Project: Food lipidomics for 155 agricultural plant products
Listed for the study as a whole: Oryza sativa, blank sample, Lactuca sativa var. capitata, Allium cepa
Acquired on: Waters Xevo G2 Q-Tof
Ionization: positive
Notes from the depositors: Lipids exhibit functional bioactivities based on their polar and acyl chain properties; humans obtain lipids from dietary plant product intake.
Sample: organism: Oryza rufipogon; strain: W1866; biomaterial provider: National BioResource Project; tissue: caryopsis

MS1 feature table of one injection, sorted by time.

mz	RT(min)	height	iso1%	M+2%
303.2293	2.75	1.3e3	-	-
229.1429	2.75	1.2e3	-	-
197.1177	2.75	1.2e3	-	-
195.1220	2.75	9.6e2	-	-
299.2804	2.75	8.8e2	-	-
338.3511	2.75	6.3e2	-	-
256.2622	2.75	5.9e2	-	-
309.2789	2.75	1.6e3	-	-
387.1439	2.75	1.1e3	-	-
303.2339	2.75	1.0e3	-	-
185.1162	2.75	9.6e2	-	-
251.1749	2.75	9.5e2	-	-
129.1018	2.75	8.7e2	-	-
155.1099	2.75	7.9e2	-	-
504.3280	2.75	6.3e2	-	-
223.1334	2.75	6.1e2	-	-
299.2657	2.75	1.5e3	-	-
338.3413	2.75	1.3e3	-	-
256.2254	2.75	1.2e3	-	-
389.1471	2.75	1.0e3	-	-
276.1462	2.75	6.3e2	-	-
239.1644	2.76	6.7e2	-	-
181.0847	2.76	5.9e2	-	-
271.2286	2.78	1.5e3	-	-
167.1065	2.78	1.1e3	-	-
119.0916	2.78	8.9e2	-	-
111.0796	2.78	8.6e2	-	-
227.1638	2.78	8.0e2	-	-
147.1167	2.78	7.9e2	-	-
141.0953	2.78	7.8e2	-	-
199.1851	2.78	7.1e2	-	-
121.1026	2.78	6.8e2	-	-
519.4422	2.78	6.5e2	-	-
133.0996	2.78	6.3e2	-	-
431.3827	2.79	1.9e3	-	-
181.1591	2.79	1.3e3	-	-
107.0858	2.79	1.2e3	-	-
131.0850	2.79	1.2e3	-	-
218.1382	2.79	1.0e3	-	-
127.0756	2.79	8.6e2	-	-
237.1480	2.79	8.1e2	-	-
193.1215	2.79	8.0e2	-	-
250.1792	2.79	7.5e2	-	-
109.1009	2.79	6.0e2	-	-
195.1331	2.80	1.1e3	-	-
147.1131	2.80	7.4e2	-	-
119.0875	2.80	7.3e2	-	-
386.3297	2.80	6.5e2	-	-
267.1629	2.80	6.2e2	-	-
114.0895	2.80	6.2e2	-	-
325.2011	2.81	7.2e2	-	-
269.1380	2.82	7.3e2	-	-
239.1284	2.83	9.8e2	-	-
241.1464	2.83	7.4e2	-	-
139.0464	2.83	7.2e2	-	-
255.1947	2.83	6.2e2	-	-
251.1830	2.83	9.8e2	-	-
260.1504	2.84	1.1e3	-	-
243.1226	2.84	9.5e2	-	-
288.1779	2.84	1.0e3	30	-
195.0968	2.85	8.7e2	-	-
405.2678	2.85	7.1e2	-	-
229.1429	2.85	1.5e3	-	-
241.1420	2.85	1.2e3	-	-
209.1152	2.85	9.9e2	-	-
195.1296	2.85	9.2e2	-	-
137.0957	2.85	7.6e2	-	-
255.1284	2.86	1.1e3	-	-
139.0501	2.86	1.0e3	-	-
523.3641	2.87	8.5e2	-	-
195.1190	2.87	7.6e2	-	-
133.0965	2.87	6.2e2	-	-
225.1101	2.87	1.5e3	-	-
518.4022	2.87	9.9e2	-	-
255.1573	2.87	1.7e3	-	-
171.1503	2.87	1.5e3	-	-
281.1338	2.87	8.4e2	-	-
271.1530	2.87	7.7e2	-	-
205.0863	2.88	1.5e3	-	-
193.1386	2.88	1.2e3	-	-
225.1475	2.88	6.7e2	-	-
229.1086	2.88	6.5e2	-	-
256.2288	2.89	1.0e3	-	-
318.1896	2.89	6.8e2	-	-
213.1510	2.89	5.9e2	-	-
243.1237	2.89	1.2e3	-	-
269.1781	2.89	9.0e2	-	-
338.3400	2.90	7.7e2	-	-
195.1029	2.90	6.3e2	-	-
129.1034	2.91	1.3e3	-	-
269.2480	2.91	9.8e2	-	-
431.3907	2.91	6.7e2	-	-
181.1238	2.91	6.6e2	-	-
287.2185	2.92	1.7e3	-	-
270.2418	2.92	1.2e3	-	-
445.3570	2.92	1.1e3	-	-
271.2280	2.92	9.5e2	-	-
519.4278	2.92	8.7e2	-	-
226.1821	2.94	1.6e3	-	-
175.1480	2.94	1.4e3	-	-
